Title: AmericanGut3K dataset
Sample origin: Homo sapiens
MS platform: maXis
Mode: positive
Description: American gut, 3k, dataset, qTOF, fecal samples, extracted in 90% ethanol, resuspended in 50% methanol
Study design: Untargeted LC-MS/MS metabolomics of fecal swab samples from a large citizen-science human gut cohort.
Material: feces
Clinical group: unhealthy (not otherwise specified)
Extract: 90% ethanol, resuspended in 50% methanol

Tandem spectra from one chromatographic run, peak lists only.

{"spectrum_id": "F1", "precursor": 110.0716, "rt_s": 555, "peak_list": {"97.0130": 12,"110.0728": 100}}

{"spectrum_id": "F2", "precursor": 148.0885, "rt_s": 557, "peak_list": {"104.0451": 8,"107.0629": 9,"114.9810": 12,"146.0833": 8,"148.0882": 100}}

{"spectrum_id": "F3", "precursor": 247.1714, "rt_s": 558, "peak_list": {"80.9520": 7,"100.0821": 6,"109.0778": 5,"123.0511": 4,"124.0864": 100,"125.0901": 10,"125.8664": 3,"148.0903": 15,"164.0849": 6,"165.1110": 5,"171.0544": 7,"179.0943": 5,"189.9809": 4,"202.1662": 4,"206.1424": 7,"230.0872": 7,"247.1715": 14}}

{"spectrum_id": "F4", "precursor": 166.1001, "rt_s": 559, "peak_list": {"84.0429": 6,"108.0589": 1,"109.0771": 2,"120.0772": 2,"123.0679": 1,"123.0982": 2,"124.0502": 1,"124.0873": 100,"125.0734": 9,"126.0235": 1,"148.0891": 4,"149.0705": 1,"150.0577": 1,"166.0976": 98}}

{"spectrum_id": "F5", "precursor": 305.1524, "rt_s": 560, "peak_list": {"80.9481": 100,"91.0537": 33,"95.0760": 35,"104.0082": 26,"125.0706": 22,"185.1108": 35,"212.2364": 74,"258.0064": 26,"264.9378": 22,"303.1326": 23}}

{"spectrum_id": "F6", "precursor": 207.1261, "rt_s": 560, "peak_list": {"83.0632": 7,"124.0880": 29,"148.0848": 35,"150.0670": 25,"161.1068": 6,"165.1137": 55,"166.0934": 12,"171.0340": 9,"207.1243": 100}}

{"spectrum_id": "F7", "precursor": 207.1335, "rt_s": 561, "peak_list": {"83.0618": 18,"84.0480": 9,"124.0870": 18,"126.0956": 7,"133.0342": 6,"138.0994": 10,"146.0717": 6,"148.0865": 42,"149.0727": 9,"149.0956": 6,"150.0665": 24,"150.1068": 10,"163.0972": 10,"164.0785": 8,"165.1144": 100,"166.1001": 34,"171.0826": 12,"174.0889": 10,"188.0756": 8}}

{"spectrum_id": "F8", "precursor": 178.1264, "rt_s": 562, "peak_list": {"91.0529": 58,"119.0505": 100,"122.1477": 37,"136.0989": 25,"151.0968": 28,"153.1007": 22,"160.0818": 29}}

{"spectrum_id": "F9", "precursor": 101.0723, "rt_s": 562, "peak_list": {"100.0749": 13,"100.1076": 2,"101.0703": 100}}

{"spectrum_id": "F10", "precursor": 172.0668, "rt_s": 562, "peak_list": {"130.0231": 5,"130.0620": 100,"141.0070": 6}}

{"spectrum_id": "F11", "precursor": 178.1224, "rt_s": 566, "peak_list": {"91.0545": 5,"119.0486": 12,"119.0860": 4,"122.0658": 4,"126.0667": 4,"133.0655": 5,"138.0952": 3,"150.1058": 7,"161.0810": 5,"178.1240": 100}}

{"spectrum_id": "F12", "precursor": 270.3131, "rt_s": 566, "peak_list": {"80.9450": 6,"86.1041": 10,"113.0730": 4,"128.9656": 5,"179.0372": 4,"185.8935": 6,"199.0768": 6,"207.9489": 4,"211.0957": 4,"229.1289": 4,"230.1432": 16,"253.2662": 7,"254.2578": 4,"270.3168": 100}}

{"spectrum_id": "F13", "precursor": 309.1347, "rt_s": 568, "peak_list": {"80.9497": 21,"103.0672": 11,"123.1189": 8,"140.8982": 5,"172.9816": 6,"175.1472": 6,"186.0994": 10,"220.1793": 9,"223.1747": 7,"241.0227": 9,"267.0332": 8,"267.1293": 9,"268.0963": 6,"291.1896": 6,"307.1164": 6,"307.1438": 7,"307.1751": 8,"309.1335": 100}}

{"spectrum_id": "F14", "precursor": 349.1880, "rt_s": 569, "peak_list": {"95.0854": 10,"147.0188": 8,"162.9946": 7,"169.0315": 7,"180.8700": 5,"195.0945": 6,"261.1080": 7,"295.1408": 7,"349.1852": 100}}

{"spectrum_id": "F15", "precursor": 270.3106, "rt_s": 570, "peak_list": {"147.0119": 36,"169.0781": 55,"175.1126": 59,"184.1120": 34,"189.0115": 34,"203.0606": 29,"212.1164": 41,"214.1209": 41,"227.2280": 70,"230.1281": 100,"231.1304": 38,"237.1859": 34}}

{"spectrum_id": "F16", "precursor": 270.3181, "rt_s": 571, "peak_list": {"95.0463": 5,"148.0898": 9,"189.1130": 7,"193.0435": 5,"193.0856": 7,"212.0074": 8,"213.1108": 9,"226.1012": 9,"227.1326": 6,"230.1371": 14,"244.0367": 6,"268.2600": 6,"270.3170": 100}}

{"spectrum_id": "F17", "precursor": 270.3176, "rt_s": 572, "peak_list": {"121.0289": 5,"148.0862": 9,"149.0623": 8,"152.0092": 6,"156.0123": 14,"156.1100": 5,"189.1100": 5,"215.1161": 4,"228.0937": 9,"230.1422": 20,"231.1221": 7,"251.1596": 5,"267.9677": 4,"270.3156": 100}}

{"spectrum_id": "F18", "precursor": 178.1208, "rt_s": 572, "peak_list": {"91.0553": 5,"119.0482": 20,"120.0503": 3,"159.0576": 4,"161.1073": 8,"178.1243": 100}}

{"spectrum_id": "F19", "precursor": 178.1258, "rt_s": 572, "peak_list": {"91.0531": 4,"119.0480": 16,"120.0521": 6,"137.0816": 14,"138.0862": 4,"159.0948": 5,"178.1221": 100}}

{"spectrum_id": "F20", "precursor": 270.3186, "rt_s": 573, "peak_list": {"75.9392": 6,"85.0986": 9,"99.0808": 4,"104.0088": 5,"119.0853": 4,"125.0467": 7,"156.0814": 6,"176.0920": 4,"201.1195": 5,"211.0527": 8,"211.1559": 7,"212.1128": 6,"226.2541": 5,"227.1117": 6,"230.1413": 15,"231.1277": 7,"254.1488": 6,"270.3178": 100}}

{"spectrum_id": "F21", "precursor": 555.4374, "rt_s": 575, "peak_list": {"87.0451": 4,"92.0619": 5,"107.0834": 5,"122.1046": 3,"131.0674": 3,"133.0892": 6,"144.0776": 5,"216.9246": 7,"216.9774": 4,"222.9680": 4,"225.1092": 4,"231.0920": 7,"271.2823": 4,"282.2753": 4,"284.8199": 4,"295.2430": 4,"318.9938": 3,"343.7735": 3,"354.7965": 4,"371.0912": 8,"372.0989": 3,"389.1957": 5,"411.0056": 4,"421.2027": 4,"433.0043": 4,"506.9246": 5,"512.9963": 5,"513.3405": 4,"518.5305": 4,"536.3691": 5,"537.4305": 7,"553.3348": 19,"553.3724": 14,"553.4825": 5,"553.8740": 5,"555.4354": 100}}

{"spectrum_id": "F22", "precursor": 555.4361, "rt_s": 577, "peak_list": {"80.9478": 5,"87.0440": 7,"88.0453": 5,"123.0530": 7,"148.0436": 9,"158.9668": 8,"175.9496": 6,"185.1426": 4,"190.0190": 6,"190.8985": 8,"222.1228": 9,"226.9560": 9,"234.0211": 6,"284.8185": 5,"297.0756": 6,"313.1714": 5,"322.9769": 8,"331.0642": 8,"337.1929": 6,"342.7738": 5,"355.0659": 5,"361.1490": 5,"362.8771": 5,"368.8600": 5,"438.1388": 5,"511.3381": 5,"552.3450": 5,"552.4542": 9,"552.8754": 7,"553.2516": 6,"553.2969": 13,"553.3541": 17,"553.5826": 6,"553.8606": 15,"555.4338": 100}}

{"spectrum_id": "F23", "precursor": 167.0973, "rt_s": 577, "peak_list": {"79.0519": 3,"83.0605": 4,"84.0427": 4,"85.0383": 3,"122.0730": 2,"124.0871": 100,"125.0866": 12,"126.0695": 5,"126.0954": 2,"149.0709": 2,"150.0771": 3,"151.0060": 3,"167.0988": 23}}

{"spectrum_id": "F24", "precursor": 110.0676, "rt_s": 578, "peak_list": {"81.0648": 2,"110.0708": 100}}

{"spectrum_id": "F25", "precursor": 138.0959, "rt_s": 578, "peak_list": {"98.8802": 93,"109.0755": 100}}

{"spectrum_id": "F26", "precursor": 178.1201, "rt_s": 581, "peak_list": {"91.0537": 16,"119.0477": 28,"120.0564": 5,"122.0549": 4,"133.0741": 4,"134.0708": 4,"151.0871": 4,"160.0783": 7,"164.0397": 3,"178.1231": 100}}

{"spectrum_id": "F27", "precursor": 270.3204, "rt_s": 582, "peak_list": {"80.9635": 37,"133.9854": 53,"142.0625": 53,"177.9741": 53,"190.1040": 58,"190.1287": 49,"190.8991": 65,"211.0411": 37,"211.1060": 72,"217.1308": 51,"227.1319": 58,"229.1503": 47,"230.1364": 100,"231.1179": 74,"254.1528": 53}}

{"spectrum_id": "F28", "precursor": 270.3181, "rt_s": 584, "peak_list": {"85.0997": 3,"148.0181": 5,"149.0655": 3,"198.0887": 7,"203.0661": 4,"214.1157": 3,"230.1385": 18,"254.2520": 4,"270.3167": 100}}

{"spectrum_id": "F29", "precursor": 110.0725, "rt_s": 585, "peak_list": {"109.0768": 73,"110.0710": 100,"110.1010": 9}}

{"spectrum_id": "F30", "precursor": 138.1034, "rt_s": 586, "peak_list": {"96.0657": 7,"96.0821": 7,"97.0761": 8,"138.1039": 100}}

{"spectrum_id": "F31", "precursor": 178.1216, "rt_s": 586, "peak_list": {"91.0532": 8,"92.0543": 2,"119.0491": 14,"120.0497": 5,"149.0786": 3,"159.0932": 3,"178.1243": 100}}

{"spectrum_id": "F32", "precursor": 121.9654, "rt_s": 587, "peak_list": {"83.0592": 64,"121.9674": 100}}

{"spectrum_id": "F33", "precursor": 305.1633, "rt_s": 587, "peak_list": {"80.9474": 22,"90.9746": 31,"99.0772": 30,"147.0136": 26,"151.0073": 67,"168.0379": 34,"170.0319": 24,"186.0209": 35,"190.0108": 61,"212.1955": 25,"212.2392": 96,"213.2443": 21,"222.8690": 32,"265.0959": 36,"268.2079": 25,"269.0434": 31,"299.9868": 30,"303.1412": 100}}

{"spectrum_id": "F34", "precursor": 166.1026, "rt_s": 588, "peak_list": {"83.0614": 4,"84.0453": 13,"85.0398": 6,"97.0736": 3,"107.0584": 2,"108.0408": 2,"121.0885": 3,"124.0876": 100,"125.0441": 3,"125.0862": 14,"137.1057": 2,"148.0933": 5,"149.1335": 3,"150.0644": 1}}

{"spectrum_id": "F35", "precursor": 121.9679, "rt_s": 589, "peak_list": {"82.0492": 13,"105.0632": 15,"121.9664": 100}}

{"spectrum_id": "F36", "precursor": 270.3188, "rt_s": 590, "peak_list": {"135.0058": 54,"147.0157": 44,"149.0716": 88,"150.8552": 75,"168.0777": 58,"169.0294": 44,"170.0785": 46,"182.8933": 100,"187.0974": 92,"189.0807": 71,"212.0871": 42,"224.1152": 38,"230.0807": 42,"230.1432": 85,"231.1195": 60,"255.1290": 33,"255.1555": 40}}

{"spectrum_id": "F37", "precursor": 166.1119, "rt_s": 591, "peak_list": {"81.0409": 3,"83.0606": 5,"84.0439": 2,"122.9026": 2,"123.0792": 2,"124.0367": 3,"124.0872": 100,"124.1403": 3,"125.0793": 15,"125.1061": 3,"126.0658": 2,"127.1063": 2,"136.0647": 2,"147.9315": 2,"148.0878": 7,"150.0667": 2}}

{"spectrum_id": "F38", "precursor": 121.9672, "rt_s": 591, "peak_list": {"80.0497": 11,"121.9673": 100}}

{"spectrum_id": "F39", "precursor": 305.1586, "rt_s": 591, "peak_list": {"87.9766": 3,"91.0584": 7,"104.9935": 3,"168.0356": 4,"169.0178": 3,"190.0182": 11,"212.2373": 25,"218.9240": 3,"222.1176": 4,"233.0947": 4,"236.9935": 3,"259.0130": 3,"303.0224": 4,"303.0995": 4,"303.1399": 13,"303.1903": 5,"305.1579": 100}}

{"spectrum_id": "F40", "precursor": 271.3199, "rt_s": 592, "peak_list": {"134.9997": 33,"148.0878": 76,"158.0527": 24,"169.0733": 49,"175.0261": 36,"184.0852": 30,"187.0909": 39,"199.0996": 29,"201.1228": 29,"225.1068": 30,"230.1374": 87,"269.1187": 43,"271.3166": 100}}
